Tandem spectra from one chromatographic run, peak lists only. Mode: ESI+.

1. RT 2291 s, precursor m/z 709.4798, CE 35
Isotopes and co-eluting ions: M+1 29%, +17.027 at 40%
317.298 (3), 541.627 (3), 596.577 (12), 597.473 (100), 611.554 (6), 691.189 (8), 691.833 (3)

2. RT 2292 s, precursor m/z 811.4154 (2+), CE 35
308.217 (2), 456.271 (3), 665.843 (7), 666.474 (8), 680.090 (52), 681.024 (9), 722.700 (15), 723.568 (3), 727.638 (3), 728.570 (3), 736.632 (100), 737.548 (17), 788.180 (19), 788.984 (6), 793.356 (7), 794.186 (5), 801.724 (5), 994.457 (3), 995.628 (3), 1065.484 (7), 1066.633 (4), 1164.591 (17), 1165.565 (11), 1166.593 (4), 1221.589 (7), 1222.634 (5), 1223.606 (2)

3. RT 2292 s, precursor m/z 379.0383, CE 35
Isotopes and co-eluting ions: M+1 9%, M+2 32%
309.923 (30), 311.022 (100)

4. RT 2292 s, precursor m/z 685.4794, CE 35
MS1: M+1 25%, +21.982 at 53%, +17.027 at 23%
288.302 (6), 335.389 (7), 405.221 (20), 407.143 (10), 409.000 (9), 415.196 (12), 427.211 (8), 428.791 (24), 433.489 (8), 436.182 (5), 440.844 (5), 446.399 (5), 465.174 (4), 473.366 (7), 474.000 (9), 476.136 (6), 499.449 (3), 503.481 (4), 504.535 (25), 523.354 (15), 551.594 (8), 573.357 (100), 573.977 (8), 580.690 (5), 585.370 (18), 587.282 (15), 587.901 (8), 591.409 (5), 594.849 (11), 596.905 (7), 613.323 (2), 625.309 (6), 653.811 (13), 655.817 (6), 667.456 (36)

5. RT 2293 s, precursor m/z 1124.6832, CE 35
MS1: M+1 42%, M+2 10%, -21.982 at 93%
863.498 (2), 898.529 (2), 994.613 (7), 995.698 (6), 1037.689 (3), 1038.701 (3), 1065.653 (100), 1066.660 (81), 1095.684 (3), 1096.691 (3), 1105.672 (24), 1106.663 (21)

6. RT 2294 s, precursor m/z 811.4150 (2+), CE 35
308.209 (3), 456.213 (2), 538.392 (3), 666.138 (11), 667.004 (3), 679.901 (27), 680.531 (29), 681.610 (2), 722.785 (13), 723.629 (2), 727.760 (6), 728.689 (2), 736.650 (100), 737.567 (17), 787.881 (7), 788.643 (15), 793.134 (5), 793.992 (7), 801.791 (4), 994.510 (4), 995.514 (2), 1065.512 (6), 1066.530 (5), 1164.564 (16), 1165.596 (11), 1166.608 (5), 1221.724 (5), 1222.683 (5)

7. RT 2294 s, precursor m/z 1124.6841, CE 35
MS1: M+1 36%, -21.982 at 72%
863.580 (2), 994.552 (7), 995.580 (7), 1037.687 (2), 1038.611 (4), 1065.689 (92), 1066.660 (100), 1095.645 (3), 1096.665 (3), 1105.707 (20), 1106.679 (26)

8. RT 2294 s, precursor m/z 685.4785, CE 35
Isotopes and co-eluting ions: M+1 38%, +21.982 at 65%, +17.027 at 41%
293.222 (5), 317.152 (4), 368.014 (2), 375.217 (5), 381.432 (2), 429.850 (6), 473.302 (6), 499.015 (3), 523.420 (10), 535.329 (4), 573.366 (100), 587.433 (25), 627.688 (3), 631.054 (3), 643.462 (4), 649.315 (3), 649.934 (15), 666.839 (5), 667.524 (4)

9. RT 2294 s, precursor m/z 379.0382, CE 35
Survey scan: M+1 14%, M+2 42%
310.138 (43), 311.032 (100)

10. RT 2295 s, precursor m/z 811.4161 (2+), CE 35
308.159 (3), 666.149 (13), 680.077 (43), 680.958 (7), 722.665 (13), 723.627 (2), 727.716 (4), 736.586 (100), 737.483 (19), 788.177 (22), 789.057 (5), 793.380 (6), 794.038 (4), 801.833 (5), 994.443 (4), 1065.577 (5), 1066.570 (4), 1164.559 (13), 1165.569 (11), 1166.659 (3), 1221.613 (5), 1222.681 (4)

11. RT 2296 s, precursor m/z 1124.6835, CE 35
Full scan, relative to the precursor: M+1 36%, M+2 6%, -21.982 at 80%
898.559 (2), 994.636 (7), 995.749 (5), 1037.692 (3), 1038.691 (4), 1065.675 (100), 1066.678 (74), 1095.682 (4), 1096.808 (3), 1105.677 (22), 1106.677 (18)

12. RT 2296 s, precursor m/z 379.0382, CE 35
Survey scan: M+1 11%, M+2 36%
309.980 (32), 310.974 (100)

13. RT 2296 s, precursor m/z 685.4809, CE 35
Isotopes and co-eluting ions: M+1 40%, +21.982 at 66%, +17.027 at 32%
222.149 (2), 299.127 (2), 317.173 (44), 319.029 (2), 342.359 (9), 356.266 (6), 359.333 (5), 373.221 (4), 397.304 (10), 402.955 (3), 429.368 (4), 431.079 (5), 448.113 (6), 449.097 (4), 469.406 (3), 473.178 (13), 480.532 (5), 492.603 (3), 499.544 (5), 537.292 (2), 555.684 (5), 572.673 (9), 573.557 (100), 585.192 (6), 587.270 (29), 591.435 (3), 605.655 (5), 609.601 (3), 611.394 (7), 622.903 (7), 624.605 (7), 627.727 (3), 642.916 (4), 653.440 (4), 667.276 (35), 668.134 (3)

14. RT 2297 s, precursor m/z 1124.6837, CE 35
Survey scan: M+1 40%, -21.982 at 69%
863.527 (2), 899.590 (2), 994.599 (7), 995.622 (7), 1037.689 (3), 1038.755 (5), 1065.639 (78), 1066.613 (100), 1095.653 (3), 1096.764 (3), 1105.634 (16), 1106.637 (25)

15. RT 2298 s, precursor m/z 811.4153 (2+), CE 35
308.257 (2), 666.162 (12), 667.038 (4), 671.548 (2), 680.141 (47), 680.901 (8), 681.634 (2), 722.667 (10), 723.578 (4), 736.657 (100), 737.543 (22), 788.220 (19), 789.054 (4), 792.764 (4), 793.607 (11), 801.462 (3), 802.162 (2), 994.453 (3), 1065.563 (7), 1066.554 (4), 1164.577 (15), 1165.583 (10), 1166.632 (3), 1221.543 (5), 1222.581 (6)

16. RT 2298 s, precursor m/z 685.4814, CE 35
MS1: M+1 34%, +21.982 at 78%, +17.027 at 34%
207.016 (5), 223.141 (10), 255.238 (5), 261.315 (13), 268.961 (5), 271.052 (7), 281.067 (3), 307.178 (5), 312.977 (8), 355.258 (9), 357.947 (3), 372.350 (4), 406.876 (7), 428.163 (4), 429.196 (4), 431.043 (3), 483.323 (4), 485.010 (3), 499.459 (10), 519.576 (6), 523.919 (5), 531.563 (6), 555.082 (12), 571.408 (7), 572.878 (12), 573.538 (100), 579.606 (5), 583.292 (6), 584.402 (4), 587.374 (17), 591.135 (5), 594.450 (6), 599.561 (8), 605.515 (15), 625.246 (3), 667.380 (6)

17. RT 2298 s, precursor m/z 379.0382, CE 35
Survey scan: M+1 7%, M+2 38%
309.956 (33), 310.950 (100)

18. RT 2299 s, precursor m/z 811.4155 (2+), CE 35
308.164 (2), 456.179 (2), 666.154 (11), 667.091 (2), 680.178 (47), 681.064 (8), 722.730 (13), 723.500 (3), 727.685 (4), 728.472 (3), 736.610 (100), 737.481 (18), 788.177 (21), 789.195 (2), 792.748 (3), 793.592 (11), 801.661 (8), 994.464 (4), 1065.561 (8), 1066.511 (5), 1164.558 (14), 1165.565 (10), 1166.602 (3), 1221.633 (6), 1222.649 (5)

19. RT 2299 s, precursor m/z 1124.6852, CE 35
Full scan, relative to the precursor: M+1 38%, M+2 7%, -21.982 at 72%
863.631 (3), 898.571 (2), 994.622 (8), 995.637 (7), 1037.707 (4), 1038.690 (3), 1065.691 (100), 1066.678 (97), 1095.609 (4), 1096.628 (3), 1105.689 (25), 1106.665 (22)

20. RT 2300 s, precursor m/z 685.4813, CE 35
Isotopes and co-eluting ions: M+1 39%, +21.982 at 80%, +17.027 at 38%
263.056 (6), 309.381 (5), 317.320 (24), 331.086 (4), 341.012 (16), 347.384 (3), 355.252 (5), 382.410 (4), 405.148 (17), 411.344 (4), 415.125 (8), 428.971 (8), 450.386 (5), 475.813 (2), 483.407 (4), 494.256 (6), 536.264 (6), 541.730 (3), 551.575 (5), 573.442 (100), 587.082 (6), 587.713 (15), 605.883 (8), 640.764 (7), 667.460 (12)

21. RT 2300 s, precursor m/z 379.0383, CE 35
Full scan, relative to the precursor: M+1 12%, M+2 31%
309.986 (33), 310.962 (100)

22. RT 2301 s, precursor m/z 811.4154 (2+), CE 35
308.251 (3), 456.202 (3), 666.155 (10), 680.083 (44), 680.871 (9), 722.693 (14), 723.560 (2), 727.588 (2), 728.308 (3), 736.619 (100), 737.426 (24), 787.925 (9), 788.606 (12), 793.595 (8), 801.700 (7), 994.539 (3), 995.475 (3), 1065.503 (7), 1066.443 (5), 1164.501 (14), 1165.573 (12), 1166.686 (3), 1221.552 (5), 1222.625 (5)

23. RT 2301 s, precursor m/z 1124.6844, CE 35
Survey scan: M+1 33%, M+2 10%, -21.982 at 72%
863.472 (3), 898.647 (2), 994.626 (7), 995.599 (6), 1037.641 (4), 1038.774 (4), 1065.701 (100), 1066.661 (84), 1095.727 (3), 1096.794 (3), 1105.705 (23), 1106.675 (22)

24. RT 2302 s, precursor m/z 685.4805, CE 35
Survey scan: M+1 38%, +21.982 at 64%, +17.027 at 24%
261.290 (8), 293.066 (7), 317.307 (11), 331.297 (2), 373.134 (5), 405.317 (3), 413.419 (3), 415.266 (5), 429.138 (4), 430.062 (2), 461.495 (7), 473.313 (3), 476.012 (6), 481.218 (3), 483.361 (6), 517.614 (3), 526.667 (2), 537.392 (3), 555.539 (9), 564.310 (4), 573.425 (100), 587.559 (10), 625.456 (5), 626.122 (3), 649.714 (7), 653.132 (6), 657.734 (3), 667.453 (22), 668.485 (3), 672.333 (13)

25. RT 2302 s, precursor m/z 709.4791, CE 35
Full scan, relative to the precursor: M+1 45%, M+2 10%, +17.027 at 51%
453.168 (2), 579.569 (3), 596.772 (20), 597.541 (100), 611.598 (4), 691.436 (3)

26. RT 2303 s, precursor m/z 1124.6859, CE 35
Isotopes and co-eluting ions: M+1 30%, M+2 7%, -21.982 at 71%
864.670 (2), 899.610 (2), 994.529 (7), 995.652 (7), 1037.683 (3), 1038.609 (4), 1065.707 (96), 1066.664 (100), 1095.670 (3), 1096.691 (3), 1105.758 (23), 1106.693 (25)

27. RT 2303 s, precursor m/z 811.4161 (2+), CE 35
456.242 (2), 665.808 (5), 666.441 (9), 680.104 (49), 680.952 (6), 722.660 (12), 727.813 (3), 728.513 (2), 736.584 (100), 737.537 (14), 788.099 (16), 788.994 (6), 793.183 (8), 794.094 (4), 801.822 (6), 994.521 (4), 1065.451 (7), 1066.498 (6), 1164.592 (16), 1165.593 (10), 1166.604 (3), 1221.687 (7), 1222.690 (4)

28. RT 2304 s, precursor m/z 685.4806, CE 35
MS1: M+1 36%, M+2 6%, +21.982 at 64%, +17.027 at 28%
235.219 (4), 249.219 (9), 299.122 (25), 331.199 (4), 389.313 (3), 402.990 (6), 441.290 (3), 454.354 (13), 472.479 (7), 488.313 (13), 513.667 (5), 532.376 (4), 555.110 (5), 563.145 (8), 571.935 (2), 573.499 (100), 587.489 (33), 597.872 (5), 611.643 (10), 625.227 (12), 635.049 (3), 649.492 (6), 667.693 (18)

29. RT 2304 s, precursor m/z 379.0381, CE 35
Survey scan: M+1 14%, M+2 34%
310.141 (39), 311.032 (100)

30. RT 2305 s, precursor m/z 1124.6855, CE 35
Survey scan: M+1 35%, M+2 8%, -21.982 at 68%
863.522 (3), 864.606 (2), 994.632 (8), 995.646 (6), 1037.669 (3), 1038.742 (4), 1065.631 (100), 1066.645 (85), 1095.692 (3), 1096.747 (3), 1105.724 (22), 1106.667 (21)

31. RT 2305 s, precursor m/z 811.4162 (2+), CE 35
308.225 (3), 439.272 (2), 456.256 (2), 538.413 (2), 666.127 (11), 666.932 (3), 680.093 (43), 681.032 (9), 682.287 (2), 722.578 (10), 723.474 (3), 727.644 (3), 736.587 (100), 737.416 (19), 787.822 (8), 788.607 (12), 793.118 (8), 793.843 (5), 801.829 (7), 994.399 (3), 995.475 (3), 1065.519 (6), 1066.424 (4), 1164.547 (14), 1165.546 (12), 1166.618 (4), 1221.609 (7), 1222.626 (6)

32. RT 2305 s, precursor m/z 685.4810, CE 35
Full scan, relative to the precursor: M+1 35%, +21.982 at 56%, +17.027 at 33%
207.243 (2), 243.068 (9), 275.071 (2), 278.933 (3), 311.380 (14), 345.126 (3), 349.165 (7), 404.457 (6), 405.096 (6), 407.197 (9), 422.785 (3), 430.248 (7), 431.213 (2), 447.173 (15), 473.088 (16), 474.228 (7), 476.303 (4), 501.360 (2), 505.087 (6), 573.425 (100), 579.468 (20), 587.245 (32), 610.917 (10), 637.013 (9), 653.406 (5)

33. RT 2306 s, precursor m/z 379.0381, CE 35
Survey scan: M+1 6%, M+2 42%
309.955 (29), 311.033 (100)

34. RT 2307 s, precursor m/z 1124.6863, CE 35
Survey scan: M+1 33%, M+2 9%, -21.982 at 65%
863.392 (2), 864.513 (2), 994.633 (7), 995.698 (7), 1037.709 (2), 1038.695 (3), 1065.712 (80), 1066.657 (100), 1095.641 (3), 1096.668 (4), 1105.695 (17), 1106.656 (24)

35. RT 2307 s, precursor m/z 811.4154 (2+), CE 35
308.310 (4), 439.093 (3), 456.142 (3), 538.347 (2), 666.108 (19), 666.961 (4), 671.253 (2), 680.146 (80), 681.041 (11), 682.328 (2), 722.689 (19), 723.505 (5), 727.670 (5), 728.284 (4), 736.385 (91), 737.045 (100), 738.089 (3), 780.036 (3), 788.163 (31), 789.037 (7), 793.166 (14), 794.038 (11), 801.658 (8), 994.443 (6), 995.478 (3), 1065.489 (8), 1066.475 (6), 1067.536 (2), 1164.582 (25), 1165.598 (19), 1166.601 (4), 1221.675 (11), 1222.615 (7), 1223.620 (3)

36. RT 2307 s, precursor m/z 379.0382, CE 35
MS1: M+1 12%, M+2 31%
310.034 (31), 310.999 (100)

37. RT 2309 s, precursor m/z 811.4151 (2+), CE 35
666.126 (11), 667.002 (2), 680.083 (46), 681.036 (8), 722.406 (5), 723.205 (9), 727.637 (5), 728.353 (3), 736.584 (100), 737.470 (15), 788.131 (19), 788.932 (6), 793.143 (6), 793.984 (3), 801.855 (8), 994.410 (4), 995.541 (2), 1065.481 (7), 1066.447 (4), 1164.578 (16), 1165.504 (10), 1166.647 (4), 1221.568 (6), 1222.613 (4)

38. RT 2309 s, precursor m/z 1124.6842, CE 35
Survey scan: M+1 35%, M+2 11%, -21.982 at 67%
863.505 (2), 994.599 (7), 995.619 (7), 1037.677 (3), 1038.694 (5), 1065.634 (81), 1066.639 (100), 1095.663 (3), 1096.700 (3), 1105.676 (19), 1106.670 (26)

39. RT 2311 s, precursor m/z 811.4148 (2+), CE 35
308.222 (3), 538.300 (3), 666.121 (14), 667.028 (2), 679.812 (27), 680.486 (31), 681.336 (3), 722.684 (15), 723.577 (3), 728.141 (6), 736.602 (100), 737.461 (21), 787.884 (12), 788.596 (14), 793.206 (5), 794.027 (4), 801.772 (5), 994.358 (4), 995.512 (3), 1065.531 (7), 1066.483 (5), 1164.590 (16), 1165.617 (11), 1166.691 (4), 1221.648 (5), 1222.555 (6)

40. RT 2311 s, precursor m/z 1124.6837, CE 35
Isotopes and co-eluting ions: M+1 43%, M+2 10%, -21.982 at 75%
863.473 (2), 994.644 (6), 995.601 (7), 1037.630 (3), 1038.558 (3), 1065.640 (100), 1066.638 (87), 1095.679 (4), 1096.733 (2), 1105.700 (22), 1106.729 (24)

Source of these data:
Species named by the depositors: Brassica oleracea var. capitata
Instrument: LTQ-FT (Thermo Fisher Scientific)
This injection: organism: Brassica oleracea var. capitata; tissue: leaf; cultivar: Satsukiou
Project: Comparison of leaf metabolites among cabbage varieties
